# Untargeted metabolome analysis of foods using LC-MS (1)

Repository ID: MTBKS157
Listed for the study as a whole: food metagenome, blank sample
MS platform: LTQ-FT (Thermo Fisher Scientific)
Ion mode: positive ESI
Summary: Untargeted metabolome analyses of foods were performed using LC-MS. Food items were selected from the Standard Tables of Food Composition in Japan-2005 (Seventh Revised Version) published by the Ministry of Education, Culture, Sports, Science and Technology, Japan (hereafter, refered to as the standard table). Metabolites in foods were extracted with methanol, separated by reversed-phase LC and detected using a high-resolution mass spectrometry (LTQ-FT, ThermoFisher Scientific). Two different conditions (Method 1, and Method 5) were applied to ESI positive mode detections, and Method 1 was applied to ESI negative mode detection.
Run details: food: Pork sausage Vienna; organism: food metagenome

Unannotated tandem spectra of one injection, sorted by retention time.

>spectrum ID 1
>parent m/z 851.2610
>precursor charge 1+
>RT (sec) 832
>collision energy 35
347.2234 (13), 365.2130 (7), 467.3019 (6), 509.2791 (57), 527.2326 (63), 629.1863 (11), 671.2681 (61), 672.3342 (10)
689.2868 (100), 690.3282 (10), 731.3026 (6), 791.3472 (73), 792.3353 (7), 833.4964 (9)

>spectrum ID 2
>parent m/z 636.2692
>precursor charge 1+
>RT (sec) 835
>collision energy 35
270.9492 (10), 288.9225 (9), 324.8771 (100), 473.8947 (6), 487.3710 (4), 507.1481 (17), 598.0635 (7), 618.1570 (10)

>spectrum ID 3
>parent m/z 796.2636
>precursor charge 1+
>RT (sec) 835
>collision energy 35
270.9994 (8), 289.0414 (11), 324.9889 (100), 628.8181 (4), 635.9164 (5), 648.9671 (10), 668.9642 (5), 716.2004 (7)

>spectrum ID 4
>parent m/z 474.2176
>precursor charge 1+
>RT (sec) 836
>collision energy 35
162.9898 (11), 288.8360 (11), 293.3526 (5), 293.9921 (28), 311.9842 (70), 324.9759 (19), 342.9690 (7), 345.2930 (6)
349.1376 (5), 358.4272 (5), 376.1487 (20), 389.1953 (5), 407.3287 (5), 425.4569 (11), 428.3250 (5), 447.6557 (6)
454.3556 (13), 456.0736 (100)

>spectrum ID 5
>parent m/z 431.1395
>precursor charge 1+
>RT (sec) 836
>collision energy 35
137.0061 (100), 241.9829 (5), 279.8867 (12), 297.2549 (5), 298.8122 (7), 302.0276 (5), 311.2468 (5), 327.9814 (6)
356.1251 (8), 358.9745 (5), 372.7986 (4), 395.0735 (17), 413.2356 (11)

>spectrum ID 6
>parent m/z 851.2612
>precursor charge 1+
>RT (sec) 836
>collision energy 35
347.2461 (13), 509.2713 (38), 527.3020 (51), 629.2889 (13), 671.3317 (51), 672.3603 (4), 689.3373 (100), 690.3032 (7)
731.3924 (6), 791.3343 (77), 792.3416 (10), 833.3513 (8)

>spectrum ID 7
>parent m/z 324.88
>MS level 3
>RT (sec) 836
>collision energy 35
145.0471 (9), 162.6576 (54), 270.8924 (48), 288.7143 (100)

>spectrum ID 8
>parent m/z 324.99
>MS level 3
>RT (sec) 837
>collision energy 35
96.9809 (10), 127.0049 (36), 145.0498 (11), 162.8911 (38), 252.9305 (5), 271.0663 (100), 288.6284 (54)

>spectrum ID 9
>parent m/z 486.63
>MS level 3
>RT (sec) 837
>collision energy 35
359.9119 (100)

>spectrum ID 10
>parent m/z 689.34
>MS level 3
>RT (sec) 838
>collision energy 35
346.9951 (5), 467.5273 (7), 509.2636 (53), 510.4472 (21), 527.2757 (73), 569.4868 (10), 629.3606 (100), 630.4569 (14)

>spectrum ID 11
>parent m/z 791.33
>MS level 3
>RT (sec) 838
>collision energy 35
467.4697 (10), 509.0345 (35), 569.1153 (7), 629.2828 (23), 630.5186 (11), 671.2318 (26), 672.3171 (7), 731.3664 (100)
732.5291 (38)

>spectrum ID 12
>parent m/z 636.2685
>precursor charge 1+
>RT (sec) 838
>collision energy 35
271.0394 (7), 288.9461 (7), 324.9762 (100), 473.9441 (5), 486.8000 (14), 507.0070 (10), 618.2489 (8)

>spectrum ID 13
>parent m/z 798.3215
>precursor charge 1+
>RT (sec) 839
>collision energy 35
271.0573 (5), 288.9207 (9), 324.9384 (100), 455.8488 (4), 486.7276 (67), 504.4017 (4), 648.7371 (10), 669.1933 (7)

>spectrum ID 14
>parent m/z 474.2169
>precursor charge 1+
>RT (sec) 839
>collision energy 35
162.9200 (69), 256.0717 (24), 293.9227 (64), 311.9623 (95), 325.0980 (63), 341.9798 (45), 343.0866 (39), 345.2637 (72)
349.0757 (88), 376.0005 (61), 377.8040 (41), 405.9610 (26), 410.8240 (83), 415.4235 (22), 438.2057 (93), 455.7501 (28)
456.4648 (100), 465.4137 (48)

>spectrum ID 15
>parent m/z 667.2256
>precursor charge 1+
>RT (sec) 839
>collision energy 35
264.8982 (8), 325.1228 (22), 348.1046 (10), 410.3226 (6), 425.7844 (5), 496.3441 (9), 504.8275 (8), 510.2923 (9)
514.1569 (7), 577.7593 (6), 650.0350 (100)

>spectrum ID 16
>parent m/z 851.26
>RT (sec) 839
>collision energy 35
347.2261 (10), 365.2023 (8), 509.2430 (51), 527.2355 (61), 629.3498 (9), 671.3305 (59), 672.2664 (5), 689.3388 (100)
690.2388 (9), 731.4341 (7), 791.2921 (83), 792.4160 (11), 833.3787 (12)

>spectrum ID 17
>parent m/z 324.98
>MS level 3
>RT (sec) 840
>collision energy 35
80.8512 (30), 127.0022 (18), 145.0381 (29), 163.0031 (95), 270.7952 (82), 271.4776 (22), 288.9818 (100), 306.4869 (12)

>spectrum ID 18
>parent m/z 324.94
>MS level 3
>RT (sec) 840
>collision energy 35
162.7587 (100), 270.7089 (50), 288.9147 (41), 306.5521 (45)

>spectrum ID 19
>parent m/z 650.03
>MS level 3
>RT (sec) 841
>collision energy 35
302.0739 (23), 302.9587 (20), 349.3299 (38), 398.2944 (9), 400.4255 (36), 438.3897 (12), 496.5040 (23), 514.1939 (99)
515.1103 (100), 535.0182 (10), 631.9523 (5)

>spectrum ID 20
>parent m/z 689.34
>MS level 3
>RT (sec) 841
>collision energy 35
253.1347 (9), 347.2192 (14), 365.2230 (12), 467.2927 (6), 509.3163 (55), 527.3134 (100), 528.1152 (10), 629.3547 (61)
671.3879 (10)

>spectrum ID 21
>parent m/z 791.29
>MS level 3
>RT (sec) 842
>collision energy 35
467.2675 (14), 509.3831 (49), 569.4361 (5), 629.3002 (21), 671.4017 (26), 731.3099 (100)

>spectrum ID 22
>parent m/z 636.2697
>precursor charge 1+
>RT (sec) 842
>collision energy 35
271.2047 (6), 288.9828 (14), 324.9983 (100), 474.2105 (11), 486.9458 (15), 506.9951 (9), 617.7850 (7)

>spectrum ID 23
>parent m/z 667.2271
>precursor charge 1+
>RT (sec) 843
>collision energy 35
324.8748 (4), 630.9396 (4), 648.5662 (8), 649.3301 (12), 650.1315 (100)

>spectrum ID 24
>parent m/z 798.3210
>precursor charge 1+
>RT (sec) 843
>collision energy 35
270.9612 (7), 288.9517 (12), 306.9614 (5), 325.1257 (100), 342.8560 (6), 486.1705 (18), 486.7968 (47), 648.9252 (20)
669.2463 (10), 762.4000 (10), 780.2534 (5)

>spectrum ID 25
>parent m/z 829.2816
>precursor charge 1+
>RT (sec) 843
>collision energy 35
324.4048 (26), 486.2011 (29), 506.2655 (6), 527.3152 (10), 576.7332 (17), 580.0961 (26), 627.3860 (22), 639.8250 (18)
648.9888 (12), 689.3703 (12), 699.9965 (31), 709.3282 (7), 748.5536 (9), 779.6346 (8), 784.3818 (10), 798.3990 (42)
810.6924 (100)

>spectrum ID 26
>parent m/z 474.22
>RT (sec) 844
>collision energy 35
285.2875 (8), 288.9492 (16), 311.9369 (35), 345.1803 (5), 349.0587 (38), 375.9619 (26), 385.2126 (36), 438.1818 (29)
456.2993 (100), 459.8062 (69)

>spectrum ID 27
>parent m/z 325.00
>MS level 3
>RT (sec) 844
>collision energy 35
100.2308 (40), 271.1217 (48), 288.8686 (100), 321.0886 (41)

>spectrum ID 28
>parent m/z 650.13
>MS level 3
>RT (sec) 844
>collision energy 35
172.5852 (5), 496.1450 (18), 514.1389 (100), 515.1060 (19), 533.5488 (5), 564.3947 (25)

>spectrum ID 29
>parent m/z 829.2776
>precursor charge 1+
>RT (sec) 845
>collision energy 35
427.2186 (37), 469.1124 (17), 487.0307 (100), 502.9484 (16), 528.0096 (41), 562.0526 (19), 625.0035 (48), 647.8358 (35)
649.4432 (20), 667.0884 (46), 677.9094 (25), 681.9440 (19), 699.3099 (27), 731.1033 (33), 755.2427 (29), 793.1245 (72)
810.9922 (54), 812.5024 (23)

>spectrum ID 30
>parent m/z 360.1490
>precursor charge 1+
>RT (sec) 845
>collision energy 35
324.9339 (100), 342.0708 (12), 342.8917 (9)

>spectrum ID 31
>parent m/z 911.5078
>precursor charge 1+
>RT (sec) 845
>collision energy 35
310.2507 (7), 658.4221 (33), 659.4721 (4), 717.4079 (11), 755.4432 (23), 797.5435 (11), 814.5987 (42), 851.4373 (5)
893.6572 (78), 894.6169 (100), 895.6855 (5)

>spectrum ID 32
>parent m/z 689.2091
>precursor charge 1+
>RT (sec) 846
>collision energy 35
347.1990 (27), 348.1469 (6), 365.2435 (42), 366.1981 (9), 467.2012 (6), 509.2535 (52), 510.3133 (19), 527.2542 (100)
528.3363 (44), 629.3930 (44), 630.3397 (22), 671.4136 (5), 672.2928 (7)

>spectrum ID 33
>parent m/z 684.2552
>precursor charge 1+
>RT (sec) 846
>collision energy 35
419.3582 (15), 486.5575 (80), 521.8255 (13), 527.0153 (21), 586.1260 (48), 587.4398 (27), 602.8708 (62), 641.1005 (35)
648.9609 (100), 665.7379 (14), 666.3650 (27), 668.3240 (57), 672.5401 (25)

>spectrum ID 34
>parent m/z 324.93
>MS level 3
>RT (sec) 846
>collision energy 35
96.9788 (11), 144.8177 (25), 148.0703 (14), 157.3948 (6), 162.8089 (100), 246.9084 (9), 271.0114 (68), 288.8833 (96)
306.5578 (8), 307.4203 (8)

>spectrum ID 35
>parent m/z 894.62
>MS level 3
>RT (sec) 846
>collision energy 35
249.1711 (4), 543.6401 (7), 561.3981 (10), 569.7365 (6), 571.2560 (7), 603.8359 (5), 658.4393 (36), 683.6985 (4)
700.5023 (9), 755.5519 (23), 797.5417 (100), 798.6642 (6), 850.9367 (4)

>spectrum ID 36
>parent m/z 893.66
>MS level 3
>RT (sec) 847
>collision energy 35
310.2340 (6), 333.3928 (22), 407.4896 (6), 449.3488 (6), 460.5186 (9), 488.4702 (6), 561.2958 (11), 603.4317 (6)
658.4620 (39), 700.5493 (15), 737.8973 (5), 755.6914 (8), 796.4984 (49), 797.3981 (100), 798.0795 (10), 834.5997 (6)
850.4526 (15), 876.5461 (13)

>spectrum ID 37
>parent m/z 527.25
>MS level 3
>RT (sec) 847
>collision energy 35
305.2390 (5), 347.1824 (65), 365.1223 (100), 366.2433 (16), 467.3330 (49), 468.3396 (9), 509.3950 (9), 510.3154 (5)

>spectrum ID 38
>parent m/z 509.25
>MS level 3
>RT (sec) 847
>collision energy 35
347.2724 (100), 348.0823 (59)

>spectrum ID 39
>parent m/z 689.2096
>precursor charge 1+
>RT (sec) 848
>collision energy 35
347.1866 (23), 365.2927 (32), 467.3262 (5), 509.2659 (63), 527.2769 (100), 528.3667 (5), 629.3264 (38), 671.3033 (11)

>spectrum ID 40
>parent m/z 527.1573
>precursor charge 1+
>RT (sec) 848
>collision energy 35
305.2008 (5), 347.1663 (55), 365.1682 (100), 366.2289 (6), 467.2842 (47), 509.2073 (22)

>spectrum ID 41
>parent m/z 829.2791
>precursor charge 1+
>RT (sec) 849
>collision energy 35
325.9969 (7), 475.6769 (10), 487.1881 (8), 551.7488 (100), 569.4034 (20), 570.3152 (14), 583.9601 (36), 606.3322 (26)
609.7825 (74), 625.3474 (8), 649.1754 (52), 678.9940 (9), 693.4003 (14), 810.8274 (32), 811.5820 (27)

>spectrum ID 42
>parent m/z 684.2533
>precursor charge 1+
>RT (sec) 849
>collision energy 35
324.8279 (12), 341.2879 (7), 430.7072 (39), 486.4990 (100), 487.2015 (19), 508.2316 (53), 518.1835 (18), 525.9229 (26)
528.0795 (19), 531.5031 (23), 537.9839 (16), 559.3037 (30), 585.9755 (40), 647.9219 (38), 648.9589 (24), 660.0754 (14)
666.8294 (76), 676.1052 (49)

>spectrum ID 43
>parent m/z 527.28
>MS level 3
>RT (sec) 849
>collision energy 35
347.1533 (41), 365.1899 (100), 467.3998 (50), 509.2787 (6)

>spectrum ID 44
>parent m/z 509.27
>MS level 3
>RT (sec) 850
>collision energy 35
347.2482 (100)

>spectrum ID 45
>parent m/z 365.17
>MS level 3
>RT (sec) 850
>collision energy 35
203.0476 (38), 244.9084 (11), 275.2701 (10), 305.1216 (100), 335.1368 (5), 347.2239 (33)

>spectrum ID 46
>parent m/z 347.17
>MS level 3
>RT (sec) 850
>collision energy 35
184.9577 (100), 277.9510 (6), 299.0370 (6)

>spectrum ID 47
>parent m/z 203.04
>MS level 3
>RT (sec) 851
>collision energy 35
112.9697 (35), 125.9318 (100), 143.0139 (50), 150.2545 (33)

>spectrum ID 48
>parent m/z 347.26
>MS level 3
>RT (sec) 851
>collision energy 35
185.0400 (24), 202.8776 (20), 232.9070 (7), 259.1385 (7), 301.2091 (11), 317.2320 (100)

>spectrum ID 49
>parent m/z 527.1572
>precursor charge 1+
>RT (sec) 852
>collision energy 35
347.1954 (47), 365.2335 (100), 467.2004 (29), 509.3724 (14)

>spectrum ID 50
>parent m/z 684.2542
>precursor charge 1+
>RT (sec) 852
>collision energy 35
226.0552 (15), 341.7797 (4), 421.9728 (10), 429.1302 (15), 486.3216 (33), 528.4853 (10), 562.5661 (13), 569.6647 (7)
586.3380 (14), 594.2591 (8), 595.4116 (17), 636.1989 (11), 648.8645 (31), 654.1288 (9), 665.3019 (24), 666.7420 (100)

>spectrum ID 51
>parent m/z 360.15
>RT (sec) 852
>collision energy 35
325.0747 (100), 342.1662 (8), 342.8678 (8)

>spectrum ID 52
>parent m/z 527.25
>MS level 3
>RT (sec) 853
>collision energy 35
347.2209 (51), 365.2221 (100), 467.3065 (35), 468.3492 (5), 509.4271 (5)

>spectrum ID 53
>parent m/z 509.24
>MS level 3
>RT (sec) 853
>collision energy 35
347.0910 (100), 348.0062 (6)

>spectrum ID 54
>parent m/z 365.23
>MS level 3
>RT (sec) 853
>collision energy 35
203.1038 (85), 245.1427 (8), 305.1754 (100), 335.2244 (6), 347.2545 (41)

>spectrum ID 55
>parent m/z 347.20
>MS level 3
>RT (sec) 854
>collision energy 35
184.9952 (100)

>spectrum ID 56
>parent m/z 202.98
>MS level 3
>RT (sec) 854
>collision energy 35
91.2355 (51), 182.6319 (100)

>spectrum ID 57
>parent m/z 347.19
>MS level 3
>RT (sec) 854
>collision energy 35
184.9117 (100), 203.0191 (34), 285.4103 (14), 287.1197 (43), 305.5168 (15), 317.2497 (62), 328.8865 (80)

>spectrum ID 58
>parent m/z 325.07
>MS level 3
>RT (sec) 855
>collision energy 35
109.0105 (7), 144.8516 (89), 148.6890 (4), 162.9531 (73), 196.1060 (8), 205.0533 (21), 252.5355 (12), 271.0538 (100)
288.8922 (68), 307.1583 (11)

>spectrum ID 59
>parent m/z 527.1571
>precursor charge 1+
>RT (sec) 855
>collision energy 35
305.0922 (5), 347.1761 (56), 365.2191 (100), 407.1426 (4), 467.1876 (42), 509.2357 (14)

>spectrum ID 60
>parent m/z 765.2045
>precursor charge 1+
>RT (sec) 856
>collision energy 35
417.4285 (42), 423.2003 (100), 449.2544 (15), 486.1204 (32), 487.0016 (35), 504.7264 (43), 525.6808 (6), 585.2425 (22)
687.3716 (9), 689.4976 (87), 705.4085 (31), 707.3162 (15), 738.4789 (17)

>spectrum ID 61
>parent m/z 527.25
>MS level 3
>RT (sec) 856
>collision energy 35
347.2408 (36), 365.2301 (100), 366.2206 (7), 467.2928 (35), 468.3759 (5), 509.2930 (23)

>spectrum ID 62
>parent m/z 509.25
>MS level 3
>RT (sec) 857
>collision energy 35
347.2192 (100)

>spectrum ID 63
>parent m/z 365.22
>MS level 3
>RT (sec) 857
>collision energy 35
142.7846 (5), 203.0520 (51), 245.1084 (12), 275.2343 (5), 305.1444 (100), 347.2193 (41)

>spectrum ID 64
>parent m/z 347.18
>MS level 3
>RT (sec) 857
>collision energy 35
166.9128 (7), 185.0357 (100), 297.0890 (12)

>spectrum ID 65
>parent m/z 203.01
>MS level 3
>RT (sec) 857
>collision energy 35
56.1104 (100), 112.9570 (79), 150.6422 (67)

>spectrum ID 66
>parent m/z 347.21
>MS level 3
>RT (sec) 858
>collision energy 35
184.9815 (100), 203.1966 (97), 287.1102 (6), 317.1945 (69), 324.6226 (27), 329.5740 (41)

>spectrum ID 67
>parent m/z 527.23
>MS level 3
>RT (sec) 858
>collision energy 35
203.0058 (5), 347.3027 (24), 348.0870 (8), 365.1020 (100), 366.1935 (30), 467.3026 (37), 468.2014 (9), 477.8021 (12)
491.0764 (8), 509.1745 (4)

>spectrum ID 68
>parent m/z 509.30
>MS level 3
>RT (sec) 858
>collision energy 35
347.0895 (100), 348.1003 (7)

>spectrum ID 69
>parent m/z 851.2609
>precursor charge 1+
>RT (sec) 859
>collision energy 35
347.1320 (14), 365.1998 (9), 509.3457 (39), 510.2531 (5), 527.2295 (64), 528.2210 (7), 629.4348 (17), 671.2630 (60)
672.3830 (9), 689.3494 (100), 690.4175 (8), 731.2567 (8), 791.3381 (83), 792.4555 (13), 833.3835 (12), 834.4655 (5)

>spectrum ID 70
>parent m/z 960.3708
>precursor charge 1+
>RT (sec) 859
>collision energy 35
289.2512 (10), 325.0529 (67), 450.8994 (16), 487.2196 (54), 530.0967 (25), 542.2858 (12), 571.3751 (12), 630.2982 (10)
648.8722 (100), 666.7464 (36), 810.4910 (33), 811.1866 (16), 825.9677 (12), 829.1763 (19), 833.9061 (13), 924.6528 (9)
943.8387 (20), 950.4188 (14)

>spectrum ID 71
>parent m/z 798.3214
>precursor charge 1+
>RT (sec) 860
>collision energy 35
271.2409 (9), 288.7696 (8), 324.9767 (100), 326.0672 (35), 486.7841 (82), 487.9428 (22), 649.9848 (12)

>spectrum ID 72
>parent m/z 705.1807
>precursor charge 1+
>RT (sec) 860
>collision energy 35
511.4430 (100), 543.2620 (21), 606.9106 (17), 608.9317 (13), 674.3331 (79)

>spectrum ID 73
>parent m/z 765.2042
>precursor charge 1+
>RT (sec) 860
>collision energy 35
324.7373 (60), 423.2194 (100), 450.4464 (18), 649.1433 (9), 689.1891 (56), 699.1252 (16), 705.5515 (30)

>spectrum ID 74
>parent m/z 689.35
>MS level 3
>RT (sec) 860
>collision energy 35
347.1083 (19), 365.2854 (15), 467.2090 (9), 509.2242 (54), 527.2190 (100), 528.2975 (7), 569.3045 (4), 629.3516 (43)
630.3621 (4), 671.2563 (10)
